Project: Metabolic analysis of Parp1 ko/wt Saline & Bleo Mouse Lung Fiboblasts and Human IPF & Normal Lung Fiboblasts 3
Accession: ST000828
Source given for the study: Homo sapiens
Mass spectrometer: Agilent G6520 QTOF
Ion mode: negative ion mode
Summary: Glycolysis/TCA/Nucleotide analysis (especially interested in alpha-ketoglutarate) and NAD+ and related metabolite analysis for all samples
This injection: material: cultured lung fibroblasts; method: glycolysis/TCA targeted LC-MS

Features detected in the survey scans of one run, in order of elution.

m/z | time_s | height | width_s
174.991 | 103 | 7.9e2 | 11
596.518 | 103 | 6.3e2 | 7
347.011 | 103 | 6.2e2 | 13
461.290 | 104 | 1.5e3 | 6
715.969 | 104 | 1.1e3 | 5
303.231 | 104 | 1.0e3 | 11
603.957 | 104 | 6.7e2 | 23
152.934 | 104 | 6.6e2 | 15
165.040 | 105 | 1.2e3 | 7
401.325 | 105 | 1.2e3 | 8
463.306 | 105 | 1.0e3 | 7
465.318 | 105 | 7.8e2 | 7
475.361 | 106 | 9.6e2 | 6
209.069 | 106 | 9.6e2 | 33
441.269 | 106 | 7.6e2 | 6
279.233 | 106 | 7.3e2 | 16
116.074 | 106 | 6.8e2 | 21
387.273 | 106 | 6.0e2 | 6
208.069 | 107 | 1.3e3 | 13
239.159 | 107 | 8.2e2 | 6
299.000 | 108 | 8.1e2 | 7
792.539 | 108 | 7.4e2 | 5
271.086 | 108 | 7.0e2 | 19
187.097 | 108 | 6.5e2 | 9
827.581 | 109 | 7.7e2 | 7
345.088 | 110 | 9.5e2 | 25
582.374 | 110 | 8.2e2 | 7
232.923 | 110 | 6.7e2 | 8
197.806 | 111 | 1.1e3 | 12
195.810 | 111 | 9.1e2 | 19
423.097 | 111 | 8.1e2 | 10
135.893 | 111 | 7.7e2 | 5
142.020 | 111 | 6.6e2 | 26
132.998 | 111 | 5.9e2 | 9
248.042 | 112 | 1.5e3 | 26
274.052 | 112 | 1.4e3 | 8
250.039 | 113 | 6.5e2 | 21
470.258 | 114 | 5.9e2 | 8
820.571 | 115 | 1.1e3 | 6
544.451 | 115 | 7.4e2 | 5
199.171 | 115 | 7.3e2 | 12
661.369 | 115 | 6.7e2 | 9
895.261 | 115 | 6.3e2 | 23
530.300 | 116 | 1.5e3 | 30
556.320 | 117 | 1.5e3 | 33
843.559 | 117 | 1.3e3 | 14
581.368 | 117 | 8.5e2 | 9
719.152 | 117 | 7.9e2 | 9
568.370 | 117 | 7.5e2 | 11
750.528 | 117 | 6.7e2 | 8
532.300 | 117 | 6.2e2 | 18
671.262 | 118 | 1.3e3 | 8
516.315 | 118 | 1.1e3 | 7
487.288 | 118 | 1.0e3 | 11
552.329 | 118 | 9.4e2 | 13
365.244 | 118 | 9.2e2 | 11
767.518 | 118 | 9.2e2 | 8
855.605 | 118 | 8.6e2 | 9
795.166 | 118 | 7.5e2 | 8
577.340 | 118 | 7.2e2 | 17
782.559 | 118 | 6.6e2 | 30
130.085 | 118 | 6.4e2 | 6
423.136 | 118 | 6.0e2 | 11
542.339 | 119 | 1.7e3 | 31
1031.013 | 119 | 1.3e3 | 39
788.543 | 119 | 1.1e3 | 9
429.244 | 119 | 7.9e2 | 11
977.287 | 119 | 6.4e2 | 23
275.133 | 119 | 6.0e2 | 8
672.276 | 119 | 5.8e2 | 4
570.464 | 120 | 1.7e3 | 33
567.383 | 120 | 7.7e2 | 29
602.349 | 120 | 6.3e2 | 11
869.174 | 120 | 6.0e2 | 6
179.053 | 120 | 5.9e2 | 7
544.444 | 121 | 6.8e2 | 17
865.571 | 121 | 6.5e2 | 8
869.185 | 121 | 6.5e2 | 19
528.290 | 121 | 6.3e2 | 12
423.280 | 121 | 6.2e2 | 13
580.358 | 122 | 1.6e3 | 33
91.022 | 122 | 1.4e3 | 25
780.562 | 122 | 1.4e3 | 12
343.171 | 122 | 1.3e3 | 24
375.303 | 122 | 9.0e2 | 9
814.237 | 122 | 8.0e2 | 19
558.465 | 122 | 6.5e2 | 26
192.069 | 122 | 6.4e2 | 15
312.289 | 123 | 1.4e3 | 29
843.577 | 123 | 1.3e3 | 17
253.092 | 123 | 1.3e3 | 22
541.362 | 123 | 1.1e3 | 28
225.027 | 123 | 9.1e2 | 8
576.488 | 123 | 8.8e2 | 26
425.302 | 123 | 8.7e2 | 17
544.334 | 123 | 8.0e2 | 35
418.321 | 123 | 7.8e2 | 7
626.515 | 123 | 7.6e2 | 17
487.296 | 123 | 7.4e2 | 24
895.763 | 123 | 7.3e2 | 17
